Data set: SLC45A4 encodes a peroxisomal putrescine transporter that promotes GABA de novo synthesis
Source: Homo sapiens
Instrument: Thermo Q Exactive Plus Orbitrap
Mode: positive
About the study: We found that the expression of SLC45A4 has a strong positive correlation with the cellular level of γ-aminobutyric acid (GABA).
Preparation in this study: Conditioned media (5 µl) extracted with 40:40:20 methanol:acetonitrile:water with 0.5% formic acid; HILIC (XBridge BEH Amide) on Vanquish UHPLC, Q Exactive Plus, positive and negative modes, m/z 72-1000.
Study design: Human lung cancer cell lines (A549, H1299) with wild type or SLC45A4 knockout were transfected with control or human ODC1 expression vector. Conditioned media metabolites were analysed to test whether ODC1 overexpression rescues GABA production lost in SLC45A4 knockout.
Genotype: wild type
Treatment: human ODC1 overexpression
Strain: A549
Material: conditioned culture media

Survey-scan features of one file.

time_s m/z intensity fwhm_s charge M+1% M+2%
68 337.276 4.2e5 5 - - -
68 491.292 2.5e5 6 - - -
69 658.525 8.4e5 6 - - -
69 369.125 3.0e6 5 1 23 3
69 386.152 1.3e6 5 1 23 -
69 427.178 8.0e5 6 1 22 -
69 338.284 3.7e5 6 1 29 -
69 508.319 3.6e5 6 1 30 -
69 492.324 2.8e5 6 - - -
70 686.556 2.0e6 6 1 42 11
70 714.588 1.4e6 7 1 47 -
70 700.572 7.2e5 7 1 47 -
70 672.541 6.6e5 6 1 46 12
70 391.284 4.2e5 9 - - -
70 659.529 3.7e5 5 1 24 -
70 228.196 3.4e5 11 - - -
70 244.191 2.4e5 7 - - -
71 226.180 3.4e5 9 1 15 -
71 393.286 2.5e7 7 1 24 3
71 680.480 4.6e6 7 1 46 11
71 376.259 3.9e6 7 1 21 2
71 400.306 2.0e6 5 1 23 3
71 721.507 1.8e6 8 1 49 -
71 504.324 1.8e6 7 1 34 6
71 663.453 1.1e6 7 - - -
72 444.332 3.3e6 5 1 25 4
72 356.280 1.1e6 7 1 20 -
72 532.385 4.5e6 5 1 32 6
72 488.358 4.0e6 5 1 27 4
72 434.313 3.0e6 6 1 24 3
72 398.241 7.6e5 7 - - -
72 421.317 7.5e5 6 1 25 -
72 768.538 4.3e5 4 1 42 -
72 407.302 2.9e5 5 - - -
72 437.194 2.6e5 5 1 31 -
72 474.269 2.5e5 6 - - -
73 576.411 4.2e6 5 1 31 7
73 620.437 3.7e6 5 1 34 7
73 415.211 5.1e5 6 1 29 -
73 773.586 2.5e5 7 1 55 -
73 664.462 3.0e6 5 1 35 8
73 432.238 1.1e6 6 1 24 -
73 752.515 1.1e6 5 1 44 13
74 332.331 2.8e6 5 1 24 3
74 708.489 1.8e6 5 1 41 10
74 360.362 1.3e6 5 1 26 4
74 473.265 8.2e5 7 - - -
74 796.541 6.1e5 5 1 43 13
74 840.568 2.7e5 5 1 43 -
75 304.300 6.6e5 5 1 23 -
75 313.321 2.8e6 6 1 20 2
75 288.290 4.9e5 8 1 18 -
79 274.274 2.6e5 5 - - -
79 675.440 2.3e5 4 2 69 -
81 584.356 3.9e5 5 2 59 -
82 606.369 4.3e5 5 2 54 -
82 562.343 3.8e5 5 2 57 -
82 650.396 3.7e5 5 2 60 -
82 540.330 3.0e5 5 1 18 -
82 672.409 2.9e5 6 1 37 -
82 518.317 2.7e5 5 2 41 -
82 628.382 3.7e5 6 2 67 -
83 166.052 2.6e5 19 - - -
83 217.104 3.9e5 21 - - -
85 140.002 1.4e6 19 - - -
85 222.055 7.2e5 21 - - -
85 167.048 3.3e5 20 - - -
86 152.203 1.9e6 6 1 4 -
86 222.005 7.0e5 18 - - -
86 129.139 6.6e5 16 1 8 -
86 146.165 1.1e7 16 1 8 -
86 200.023 1.4e6 17 1 7 -
86 203.223 1.0e6 14 1 11 -
86 176.139 5.7e5 18 - - -
86 151.197 4.9e5 16 - - -
86 182.032 4.4e5 20 - - -
86 180.978 2.6e5 17 - - -
86 199.039 2.5e5 21 - - -
86 225.072 3.2e5 16 - - -
87 150.179 3.4e5 16 - - -
87 241.050 9.7e5 18 1 12 -
87 184.046 2.9e5 16 - - -
88 173.078 4.5e5 30 - - -
88 112.112 3.0e5 17 - - -
88 118.087 5.4e6 22 1 6 -
88 152.203 1.8e6 10 - - -
88 175.001 4.7e5 20 - - -
89 194.118 3.2e5 22 - - -
89 133.983 2.4e5 22 - - -
96 571.932 2.7e6 8 1 19 4
96 554.906 2.3e6 8 1 19 5
96 537.878 5.8e5 7 - - -
96 569.937 4.7e5 8 1 21 -
96 552.910 4.4e5 7 - - -
98 578.906 3.2e5 7 - - -
101 107.967 2.4e5 26 - - -
106 554.906 2.2e6 1 1 18 -
106 571.932 1.7e6 1 1 18 -
106 537.878 5.7e5 1 - - -
106 552.910 4.3e5 1 - - -
106 578.906 3.9e5 1 - - -
106 569.937 2.8e5 1 - - -
110 554.906 8.5e5 1 - - -
110 571.932 5.6e5 1 - - -
110 537.879 2.6e5 1 - - -
113 360.180 5.7e5 96 - - -
113 215.125 2.5e5 87 1 12 -
114 242.079 5.0e5 19 - - -
114 251.185 4.0e5 221 - - -
114 227.068 3.3e5 17 - - -
115 225.052 3.9e5 17 1 13 -
115 294.155 3.3e5 31 - - -
116 277.128 4.6e5 99 1 16 -
116 210.170 2.3e5 15 - - -
117 378.249 3.1e6 94 - - -
117 361.222 2.1e6 94 1 20 -
117 383.204 9.9e5 89 - - -
117 114.092 7.9e5 11 1 7 -
117 244.094 4.0e5 20 - - -
117 117.103 3.2e5 14 - - -
117 193.144 6.2e5 16 1 10 -
117 208.170 4.4e5 19 - - -
117 204.052 2.4e5 7 - - -
118 203.068 4.5e5 4 - - -
118 219.134 2.7e5 6 - - -
118 263.160 3.3e5 5 - - -
119 244.264 3.2e5 4 1 14 -
119 272.258 2.4e5 4 1 18 -
119 169.134 2.1e6 4 1 11 -
119 123.055 8.5e5 4 1 7 -
120 298.097 1.4e6 4 1 12 -
120 130.159 8.7e5 4 1 9 -
120 310.201 6.1e5 6 - - -
120 291.116 3.0e5 4 1 18 -
120 309.127 1.1e7 4 1 16 4
120 300.202 1.4e6 5 1 12 -
120 239.149 1.2e6 6 1 9 -
120 256.175 1.2e6 5 1 10 -
120 344.228 1.1e6 5 1 16 -
120 388.254 8.6e5 4 1 16 -
120 432.280 6.9e5 4 1 21 -
120 367.180 6.8e5 4 1 19 -
120 476.307 6.3e5 4 1 21 -
120 520.333 5.4e5 4 1 23 -
120 496.340 5.3e5 4 1 29 -
120 564.359 4.6e5 4 1 25 -
120 524.371 3.7e5 4 1 30 -
120 608.385 3.3e5 4 1 25 -
120 205.147 3.1e5 4 - - -
120 560.328 2.9e5 4 1 23 -
120 604.354 2.9e5 5 1 29 -
120 283.175 2.9e5 4 - - -
120 202.084 2.8e5 8 - - -
120 516.302 2.5e5 4 1 23 -
120 335.106 2.5e5 5 - - -
120 648.380 2.4e5 5 1 35 -
120 331.109 9.5e5 4 1 16 5
120 212.149 5.2e5 14 1 10 -
120 217.104 4.5e5 20 - - -
121 124.087 3.7e5 85 - - -
122 202.180 7.2e5 6 1 12 -
122 107.967 2.4e5 16 - - -
123 173.078 4.9e5 68 1 7 -
125 146.165 1.6e6 62 1 7 -
125 140.002 4.4e5 73 - - -
125 152.203 2.9e5 62 - - -
126 554.905 6.2e5 9 - - -
126 571.932 4.4e5 7 - - -
132 571.932 4.5e5 6 - - -
132 200.023 2.7e5 69 - - -
133 554.905 5.3e5 6 - - -
139 152.071 2.9e5 10 - - -
140 170.081 5.4e6 9 1 9 1
140 554.906 1.5e6 1 1 17 -
140 571.932 1.1e6 1 1 20 -
140 537.878 4.1e5 2 - - -
140 578.906 3.1e5 2 - - -
140 552.910 2.7e5 2 - - -
149 554.905 5.9e5 2 - - -
149 571.932 4.6e5 2 1 19 -
151 168.066 7.6e5 9 1 8 -
151 150.055 2.3e5 9 - - -
153 136.062 1.6e6 8 1 6 -
158 554.905 4.7e5 2 - - -
158 571.932 3.4e5 2 1 20 -
160 174.055 2.8e5 10 - - -
161 554.905 4.8e5 2 - - -
161 571.932 3.4e5 2 - - -
169 554.906 7.9e5 2 1 18 -
169 571.932 5.8e5 2 1 19 -
169 114.067 2.9e5 9 - - -
169 537.878 2.3e5 2 - - -
172 554.906 9.3e5 3 1 18 4
172 571.932 7.7e5 3 1 17 -
172 537.878 2.8e5 3 1 17 -
180 571.932 5.2e5 2 - - -
186 210.134 3.5e5 16 1 9 -
186 129.077 2.3e5 7 - - -
188 231.062 6.1e5 7 - - -
192 554.905 9.4e5 7 1 19 -
